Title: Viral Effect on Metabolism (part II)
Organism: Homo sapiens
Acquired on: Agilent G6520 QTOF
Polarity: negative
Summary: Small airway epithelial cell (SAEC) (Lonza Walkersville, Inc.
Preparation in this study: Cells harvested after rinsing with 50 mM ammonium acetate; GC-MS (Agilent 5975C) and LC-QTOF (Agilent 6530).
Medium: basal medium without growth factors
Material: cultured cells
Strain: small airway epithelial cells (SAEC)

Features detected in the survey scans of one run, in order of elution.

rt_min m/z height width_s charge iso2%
8.04 372.075 1.6e3 45 - -
8.04 594.959 1.3e3 10 - -
8.04 388.131 1.1e3 74 - -
8.06 194.054 1.1e3 8 - -
8.09 405.069 2.1e3 56 1 -
8.09 332.058 1.7e3 26 - -
8.13 535.167 1.8e3 54 - -
8.14 129.050 1.9e3 29 - -
8.14 447.000 1.4e3 34 - -
8.14 233.001 1.2e3 33 - -
8.16 216.068 2.3e3 28 - -
8.16 504.957 1.3e3 12 - -
8.18 248.043 2.1e3 117 - -
8.18 267.076 1.1e3 10 - -
8.19 308.085 1.3e3 51 - -
8.21 288.986 1.5e3 27 - -
8.21 323.102 1.4e3 19 - -
8.21 502.961 1.2e3 31 - -
8.21 194.057 1.1e3 44 - -
8.23 311.168 3.2e3 4 - -
8.23 325.184 3.1e3 4 - -
8.23 969.000 3.0e3 4 1 -
8.23 337.235 2.9e3 266 1 -
8.23 1174.219 2.3e3 6 - -
8.23 1031.978 2.2e3 6 - -
8.23 1148.204 2.1e3 5 - -
8.23 269.248 2.0e3 15 - -
8.23 866.998 1.9e3 34 - -
8.23 137.035 1.9e3 30 - -
8.23 691.973 1.7e3 10 - -
8.23 727.991 1.6e3 3 - -
8.23 807.991 1.5e3 26 - -
8.23 297.153 1.3e3 8 - -
8.23 194.989 1.3e3 52 - -
8.23 267.233 1.2e3 8 - -
8.23 175.162 1.1e3 72 - -
8.23 279.232 1.1e3 27 - -
8.23 866.010 1.1e3 14 - -
8.24 274.052 2.8e3 66 - -
8.24 419.085 2.7e3 64 1 -
8.24 202.052 2.3e3 86 - -
8.24 263.047 2.0e3 14 - -
8.24 206.019 1.3e3 9 - -
8.26 336.910 1.1e3 19 - -
8.28 186.111 1.6e3 12 - -
8.28 657.033 1.4e3 19 - -
8.28 127.154 1.1e3 26 - -
8.29 444.992 2.3e3 36 - -
8.29 365.264 1.6e3 82 - -
8.29 562.917 1.2e3 24 - -
8.31 204.023 3.8e3 40 - -
8.31 270.976 1.9e3 28 - -
8.33 221.009 3.0e3 44 - -
8.33 380.070 1.4e3 32 - -
8.33 394.865 1.2e3 26 - -
8.34 544.953 2.6e3 25 - -
8.34 280.983 2.5e3 37 - -
8.34 114.024 1.5e3 18 - -
8.34 119.135 1.3e3 127 - -
8.34 150.886 1.3e3 25 - -
8.34 125.000 1.1e3 20 - -
8.34 305.025 1.1e3 12 - -
8.34 276.049 1.1e3 20 - -
8.36 486.987 3.9e3 24 1 103
8.36 323.105 1.7e3 11 - -
8.36 655.035 1.5e3 22 - -
8.36 183.018 1.5e3 10 - -
8.36 269.978 1.4e3 29 - -
8.36 599.077 1.2e3 36 - -
8.38 320.934 3.6e3 28 - -
8.38 597.078 1.5e3 39 - -
8.38 714.991 1.3e3 22 - -
8.38 325.188 1.2e3 5 - -
8.39 546.942 2.6e3 20 1 60
8.39 189.043 1.8e3 10 - -
8.39 490.980 1.4e3 30 - -
8.39 604.902 1.3e3 17 - -
8.39 334.911 1.2e3 26 - -
8.39 336.907 1.1e3 13 - -
8.41 378.892 3.6e3 21 - -
8.41 265.003 1.5e3 8 - -
8.41 272.085 1.4e3 27 - -
8.41 226.998 1.3e3 34 - -
8.43 373.067 3.9e3 46 1 -
8.43 318.937 3.8e3 25 - -
8.43 129.051 1.8e3 7 - -
8.43 436.850 1.2e3 17 - -
8.44 376.895 2.6e3 21 - -
8.44 263.041 2.3e3 22 - -
8.44 380.890 1.9e3 22 - -
8.46 271.083 1.9e3 14 - -
8.46 288.985 1.5e3 23 - -
8.48 225.002 3.3e3 50 - -
8.48 282.959 1.2e3 25 - -
8.49 189.039 1.5e3 10 - -
8.51 689.108 2.3e3 14 - -
8.51 129.047 1.7e3 15 - -
8.51 272.086 1.2e3 16 - -
8.51 316.062 1.2e3 26 - -
8.51 235.179 1.1e3 20 - -
8.51 393.053 1.1e3 17 - -
8.53 134.896 2.0e3 122 - -
8.53 691.106 1.7e3 13 - -
8.53 636.975 1.7e3 19 - -
8.53 747.068 1.4e3 16 - -
8.53 228.068 1.3e3 33 - -
8.54 631.149 2.4e3 17 - -
8.54 537.033 1.6e3 16 - -
8.54 270.975 1.4e3 19 - -
8.54 289.075 1.1e3 32 - -
8.56 579.016 3.2e3 18 1 -
8.56 749.063 1.7e3 15 - -
8.58 581.013 3.9e3 18 1 34
8.58 638.972 2.5e3 18 - -
8.58 573.190 2.0e3 17 - -
8.58 180.992 1.9e3 8 - -
8.58 345.088 1.7e3 87 - -
8.58 233.000 1.2e3 23 - -
8.58 269.244 1.1e3 9 - -
8.58 539.027 1.1e3 18 - -
8.59 464.102 3.0e3 16 - -
8.59 383.154 1.5e3 8 - -
8.59 640.970 1.4e3 17 - -
8.59 233.003 1.4e3 25 - -
8.59 899.054 1.3e3 16 - -
8.59 594.976 1.2e3 17 - -
8.59 421.103 1.1e3 17 - -
8.61 427.123 2.0e3 24 - -
8.61 696.933 1.1e3 22 - -
8.63 781.139 3.3e3 19 1 77
8.63 479.074 1.8e3 17 - -
8.63 466.101 1.1e3 17 - -
8.64 311.023 3.7e3 102 - -
8.64 841.095 2.2e3 19 1 42
8.64 1041.219 1.5e3 19 - -
8.66 522.061 1.7e3 20 - -
8.66 1043.218 1.1e3 19 - -
8.68 839.098 2.4e3 16 - -
8.68 383.159 1.2e3 12 - -
8.68 189.039 1.2e3 10 - -
8.68 925.302 1.1e3 19 1 -
8.69 571.101 2.6e3 99 - -
8.69 983.261 2.1e3 17 1 58
8.69 313.022 1.8e3 103 - -
8.71 257.067 3.8e3 5 - -
8.71 263.052 1.7e3 22 - -
8.71 407.139 1.6e3 22 - -
8.71 573.100 1.5e3 99 - -
8.71 275.047 1.4e3 33 - -
8.71 325.183 1.2e3 17 - -
8.73 394.978 1.2e3 14 - -
8.76 180.999 1.8e3 7 - -
8.78 209.070 2.0e3 30 - -
8.78 774.230 1.1e3 20 - -
8.79 1035.306 1.2e3 27 - -
8.79 1034.312 1.1e3 11 - -
8.79 161.996 1.1e3 15 - -
8.79 518.182 1.1e3 34 - -
8.81 831.183 2.2e3 46 - -
8.83 257.062 3.0e3 5 - -
8.83 521.150 1.5e3 33 - -
8.83 514.147 1.4e3 38 - -
8.83 515.143 1.4e3 56 - -
8.84 773.224 3.3e3 30 1 34
8.84 761.251 1.3e3 36 - -
8.86 1091.265 1.2e3 28 - -
8.86 479.187 1.1e3 15 - -
8.88 350.104 1.3e3 9 - -
8.88 997.348 1.2e3 25 - -
8.88 1021.331 1.1e3 41 - -
8.89 1033.306 2.2e3 25 1 -
8.91 579.153 1.7e3 10 - -
8.91 411.048 1.7e3 26 - -
8.91 415.147 1.5e3 26 - -
8.91 833.182 1.4e3 35 - -
8.91 458.972 1.1e3 10 - -
8.93 501.171 2.1e3 33 - -
8.93 253.075 1.8e3 6 - -
8.93 325.183 1.1e3 58 - -
8.94 433.181 1.2e3 23 - -
8.94 186.109 1.1e3 8 - -
8.96 209.073 1.7e3 11 - -
8.98 318.040 1.6e3 27 - -
8.98 289.071 1.1e3 18 - -
8.99 637.073 1.4e3 21 - -
8.99 359.020 1.2e3 38 - -
9.01 241.091 1.3e3 37 - -
9.01 129.045 1.3e3 11 - -
9.01 889.143 1.2e3 92 - -
9.01 246.981 1.1e3 10 - -
9.03 520.159 1.5e3 50 - -
9.06 350.108 1.6e3 44 - -
9.08 235.075 2.4e3 23 - -
9.08 402.097 1.1e3 6 - -
9.09 637.068 1.6e3 10 - -
9.09 269.247 1.1e3 74 - -
9.13 161.996 1.4e3 19 - -
9.13 225.080 1.4e3 55 - -
9.13 527.131 1.3e3 17 - -
9.14 274.053 1.9e3 12 - -
